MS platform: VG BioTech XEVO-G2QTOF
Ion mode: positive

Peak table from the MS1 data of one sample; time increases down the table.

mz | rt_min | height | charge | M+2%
609.174 | 6.21 | 3.0e2 | - | -
111.521 | 6.21 | 1.7e2 | - | -
149.931 | 6.21 | 1.5e2 | - | -
539.210 | 6.21 | 1.4e2 | - | -
186.980 | 6.21 | 1.2e2 | - | -
690.220 | 6.21 | 4.3e2 | - | -
511.188 | 6.21 | 4.1e2 | - | -
616.303 | 6.21 | 3.3e2 | - | -
691.243 | 6.21 | 1.9e2 | - | -
147.933 | 6.21 | 1.5e2 | - | -
128.949 | 6.21 | 1.4e2 | - | -
459.302 | 6.21 | 1.4e2 | - | -
634.288 | 6.21 | 1.3e2 | - | -
135.118 | 6.21 | 1.3e2 | - | -
481.184 | 6.21 | 4.3e2 | 1 | -
690.206 | 6.21 | 3.9e2 | - | -
295.222 | 6.21 | 1.7e2 | - | -
401.366 | 6.21 | 1.7e2 | - | -
169.122 | 6.21 | 1.6e2 | - | -
639.166 | 6.22 | 4.8e2 | - | -
634.300 | 6.22 | 2.9e2 | - | -
527.189 | 6.22 | 2.6e2 | - | -
559.211 | 6.22 | 1.4e2 | - | -
616.292 | 6.22 | 2.3e2 | - | -
465.221 | 6.22 | 1.5e2 | - | -
620.332 | 6.23 | 1.5e2 | - | -
650.306 | 6.23 | 4.1e2 | - | -
717.287 | 6.23 | 2.3e2 | - | -
523.202 | 6.23 | 2.1e2 | - | -
714.187 | 6.23 | 2.0e2 | - | -
696.205 | 6.24 | 1.3e2 | - | -
406.604 | 6.24 | 4.5e2 | - | -
713.194 | 6.24 | 4.2e2 | - | -
692.247 | 6.24 | 3.8e2 | - | -
719.286 | 6.24 | 3.0e2 | - | -
714.169 | 6.24 | 1.8e2 | - | -
646.261 | 6.24 | 1.8e2 | - | -
130.969 | 6.24 | 1.3e2 | - | -
385.090 | 6.25 | 3.6e2 | 2 | -
692.269 | 6.25 | 2.8e2 | 1 | -
559.220 | 6.25 | 2.2e2 | - | -
1349.423 | 6.25 | 1.8e2 | - | -
377.101 | 6.25 | 3.4e2 | - | -
369.122 | 6.25 | 2.9e2 | - | -
512.203 | 6.25 | 2.3e2 | - | -
169.978 | 6.25 | 1.8e2 | - | -
635.322 | 6.25 | 1.3e2 | - | -
1348.474 | 6.26 | 3.5e2 | - | -
497.218 | 6.26 | 2.3e2 | - | -
720.291 | 6.26 | 2.1e2 | - | -
646.275 | 6.26 | 2.0e2 | - | -
164.036 | 6.26 | 1.8e2 | - | -
727.144 | 6.26 | 1.7e2 | - | -
702.192 | 6.26 | 1.3e2 | - | -
110.017 | 6.26 | 1.3e2 | - | -
717.272 | 6.27 | 3.4e2 | 1 | -
369.113 | 6.27 | 3.1e2 | 2 | -
387.085 | 6.27 | 2.1e2 | - | -
407.603 | 6.27 | 1.4e2 | - | -
128.949 | 6.27 | 1.2e2 | - | -
693.247 | 6.27 | 1.8e2 | - | -
634.290 | 6.27 | 1.5e2 | - | -
89.506 | 6.27 | 1.4e2 | - | -
595.190 | 6.28 | 2.2e2 | - | -
689.353 | 6.30 | 1.5e2 | - | -
648.212 | 6.31 | 1.6e2 | - | -
90.508 | 6.31 | 1.5e2 | - | -
573.257 | 6.31 | 1.5e2 | - | -
423.286 | 6.32 | 2.8e2 | - | -
609.171 | 6.32 | 1.2e2 | - | -
102.034 | 6.32 | 1.2e2 | - | -
182.985 | 6.32 | 1.2e2 | - | -
449.107 | 6.32 | 3.6e2 | - | -
153.130 | 6.32 | 1.5e2 | - | -
130.966 | 6.33 | 2.4e2 | - | -
570.227 | 6.33 | 2.0e2 | - | -
453.276 | 6.33 | 1.5e2 | - | -
158.000 | 6.33 | 1.4e2 | - | -
171.993 | 6.33 | 1.3e2 | - | -
110.020 | 6.34 | 3.8e2 | - | -
527.197 | 6.34 | 1.5e2 | - | -
203.181 | 6.34 | 1.5e2 | - | -
295.230 | 6.34 | 1.8e2 | - | -
546.233 | 6.34 | 1.7e2 | - | -
573.243 | 6.34 | 1.4e2 | - | -
147.928 | 6.34 | 1.2e2 | - | -
153.125 | 6.35 | 1.7e2 | - | -
355.099 | 6.35 | 2.0e2 | - | -
209.150 | 6.35 | 1.3e2 | - | -
142.119 | 6.35 | 1.1e2 | - | -
570.237 | 6.36 | 2.2e2 | - | -
182.958 | 6.36 | 1.2e2 | - | -
572.243 | 6.37 | 4.7e2 | - | -
634.299 | 6.37 | 2.3e2 | - | -
545.244 | 6.37 | 1.9e2 | - | -
188.957 | 6.37 | 1.7e2 | - | -
510.172 | 6.37 | 2.6e2 | - | -
169.975 | 6.37 | 2.1e2 | - | -
545.209 | 6.37 | 1.3e2 | - | -
616.300 | 6.38 | 2.3e2 | - | -
